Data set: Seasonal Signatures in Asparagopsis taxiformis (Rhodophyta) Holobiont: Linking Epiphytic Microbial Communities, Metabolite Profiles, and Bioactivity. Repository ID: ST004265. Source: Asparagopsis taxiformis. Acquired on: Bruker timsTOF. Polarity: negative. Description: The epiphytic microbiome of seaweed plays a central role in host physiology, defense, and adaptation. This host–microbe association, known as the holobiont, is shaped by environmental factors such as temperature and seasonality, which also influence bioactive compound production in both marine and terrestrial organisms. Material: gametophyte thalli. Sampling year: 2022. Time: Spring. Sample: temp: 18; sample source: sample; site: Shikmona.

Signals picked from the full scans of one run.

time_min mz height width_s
8.72 484.3055 7.9e3 7
8.74 435.3149 5.0e3 6
8.74 807.4924 3.9e3 6
8.74 477.3046 3.6e3 6
8.77 267.2332 3.6e4 10
8.77 351.2909 1.9e4 9
8.77 352.3225 1.6e4 7
8.77 412.3434 1.4e4 6
8.77 307.1957 5.8e3 34
8.77 334.3119 3.6e3 6
8.77 680.3178 3.1e3 45
8.79 341.2704 4.0e3 7
8.82 350.3068 4.7e3 17
8.84 534.3031 6.1e3 7
8.84 467.2315 5.1e3 76
8.84 428.3384 3.9e3 12
8.87 672.2935 3.4e3 24
8.91 449.3309 4.5e4 6
8.94 255.2334 1.8e6 8
8.94 585.5287 2.1e4 8
8.94 855.4935 1.0e4 18
8.94 654.4873 8.9e3 19
8.94 323.2208 5.0e3 7
8.94 561.4381 4.7e3 8
8.94 313.1914 3.9e3 5
8.94 295.2264 3.7e3 6
8.94 658.2777 3.6e3 22
8.97 785.4519 2.6e4 7
8.97 618.5097 6.7e3 14
8.97 729.6261 3.6e3 9
9.00 983.4055 4.7e3 18
9.03 475.3467 4.2e4 9
9.03 355.3222 2.4e4 10
9.03 667.4101 1.9e4 9
9.06 807.4938 1.4e4 8
9.06 761.4519 7.0e3 7
9.06 447.2379 3.5e3 71
9.08 445.2399 2.7e4 69
9.11 651.4483 8.4e3 9
9.11 935.4060 7.8e3 9
9.11 303.2337 7.0e3 12
9.11 811.4677 5.2e3 9
9.11 637.4322 3.3e3 10
9.14 281.2491 5.5e5 9
9.14 611.5444 8.4e3 11
9.17 655.4223 1.1e5 7
9.17 691.3985 4.5e4 7
9.17 295.2646 1.4e4 11
9.20 787.4667 6.8e3 11
9.20 411.3848 3.1e3 22
9.23 548.4687 6.5e3 13
9.23 236.9165 6.2e3 49
9.26 737.4514 1.4e5 7
9.26 695.3120 1.9e4 6
9.26 681.2960 8.1e3 6
9.26 584.4455 3.7e3 13
9.29 269.2490 1.7e5 19
9.29 477.3619 3.4e4 8
9.29 469.2873 4.5e3 55
9.29 599.5447 4.2e3 17
9.33 763.4673 6.4e4 8
9.33 813.4828 9.1e3 8
9.36 407.2657 1.2e5 66
9.36 443.2424 5.9e4 69
9.36 654.4778 1.2e4 8
9.36 446.2420 8.2e3 65
9.36 454.2736 7.9e3 40
9.39 468.2895 1.3e4 52
9.42 789.4832 3.6e4 8
9.42 997.4215 5.3e3 8
9.42 695.4412 4.8e3 6
9.45 839.4985 1.3e5 8
9.45 751.4674 1.1e4 8
9.45 650.5371 8.1e3 13
9.45 686.5126 5.7e3 15
9.48 467.2870 3.8e4 54
9.48 658.2780 1.7e4 13
9.48 672.2943 1.2e4 13
9.48 710.5578 3.4e3 13
9.51 453.2713 2.6e4 37
9.51 815.4991 1.2e4 8
9.51 715.4585 7.5e3 11
9.51 442.3902 4.6e3 11
9.51 455.2712 3.6e3 28
9.51 701.4418 2.9e3 8
9.55 242.1767 3.1e4 11
9.55 381.3742 2.0e4 30
9.55 157.1237 1.8e4 15
9.55 297.2794 4.6e3 19
9.55 691.4564 3.9e3 8
9.55 1001.3721 3.0e3 8
9.58 717.4723 3.0e3 39
9.61 765.4832 1.1e6 9
9.61 505.3935 4.2e3 7
9.67 791.4990 2.1e5 7
9.67 841.5131 1.3e4 7
9.67 567.3909 1.3e4 11
9.70 339.3274 3.3e5 13
9.70 295.2648 9.2e4 11
9.70 669.6222 6.4e3 15
9.70 496.2826 5.9e3 17
9.73 686.3090 1.5e5 17
9.73 700.3247 9.3e4 17
9.73 516.2884 1.5e4 15
9.73 640.3037 1.2e4 17
9.73 223.0287 9.9e3 9
9.73 476.2762 6.4e3 17
9.73 817.5134 6.2e3 6
9.73 680.3187 4.6e3 19
9.73 405.0372 4.4e3 17
9.77 676.2790 6.7e3 15
9.77 556.3010 4.6e3 17
9.77 369.3015 4.4e3 9
9.77 391.0216 3.7e3 19
9.80 779.4991 1.7e4 6
9.80 743.4877 4.2e3 8
9.80 332.2970 3.4e3 23
9.83 658.2776 3.3e4 11
9.83 672.2934 2.2e4 11
9.83 365.3427 4.3e3 13
9.83 488.2573 3.8e3 11
9.83 612.2722 3.7e3 11
9.86 667.4219 9.9e3 8
9.92 283.2644 7.3e5 8
9.92 613.5600 1.7e4 8
9.95 441.3736 4.0e3 11
9.95 383.3533 3.2e3 8
9.95 832.3242 3.1e3 41
9.98 793.5138 1.9e5 8
9.98 479.3745 1.0e4 9
10.05 819.5298 2.6e4 8
10.05 309.2805 7.8e3 8
10.05 949.6104 7.0e3 15
10.05 935.5942 3.9e3 13
10.05 445.3692 3.2e3 9
10.05 925.5655 3.2e3 13
10.08 367.3585 2.6e4 17
10.08 719.4868 1.5e4 8
10.08 690.4643 3.3e3 11
10.11 124.9244 8.8e3 19
10.11 140.9864 3.7e3 9
10.11 216.8331 2.9e3 112
10.14 138.9402 9.7e3 19
10.14 140.9380 8.8e3 17
10.14 126.9224 7.4e3 21
10.14 740.5683 7.0e3 11
10.14 800.5887 6.7e3 11
10.14 745.5029 5.0e3 11
10.14 786.5738 4.9e3 13
10.14 313.0792 4.6e3 8
10.17 776.5445 7.6e3 11
10.17 720.2947 4.8e3 11
10.17 328.2867 3.6e3 11
10.21 405.2864 1.0e4 66
10.21 465.3077 4.1e3 94
10.24 451.2933 1.4e4 116
10.24 441.2631 7.0e3 45
10.27 311.2958 5.0e3 9
10.30 389.3094 2.5e5 79
10.30 664.4904 5.1e3 96
10.33 686.3088 8.1e4 15
10.33 700.3245 4.8e4 15
10.33 407.3531 5.8e3 19
10.33 655.4232 4.5e3 11
10.36 375.2939 1.0e5 75
10.36 809.5421 4.7e3 15
10.36 683.5106 4.5e3 15
10.36 669.4960 4.0e3 11
10.39 519.3908 3.4e5 112
10.39 391.3110 1.6e4 77
10.39 664.5518 3.5e3 9
10.43 847.5598 1.6e4 8
10.43 821.5442 1.6e4 8
10.43 297.2802 9.1e3 9
10.43 663.4879 8.5e3 102
10.43 885.5728 3.2e3 9
10.46 351.2032 4.4e3 125
10.46 182.9889 4.4e3 179
10.49 297.0473 5.1e3 8
10.49 365.2651 5.1e3 57
10.49 975.6258 4.2e3 13
10.52 759.5254 1.9e4 11
10.52 745.5101 1.2e4 11
10.52 668.3170 8.9e3 11
10.52 735.4816 8.5e3 11
10.52 682.3331 6.6e3 17
10.55 329.2884 1.1e5 43
10.55 570.5110 3.3e3 19
10.55 833.6773 3.0e3 87
10.58 671.4895 4.7e3 13
10.58 392.3120 3.5e3 79
10.61 746.3458 4.3e3 36
10.61 328.2859 3.4e3 13
10.65 715.6094 1.4e4 71
10.65 326.2704 1.2e4 9
10.65 690.2833 6.0e3 86
10.65 548.4245 4.4e3 89
10.65 734.3093 3.7e3 15
10.65 282.2807 3.4e3 15
10.65 365.2843 3.2e3 23
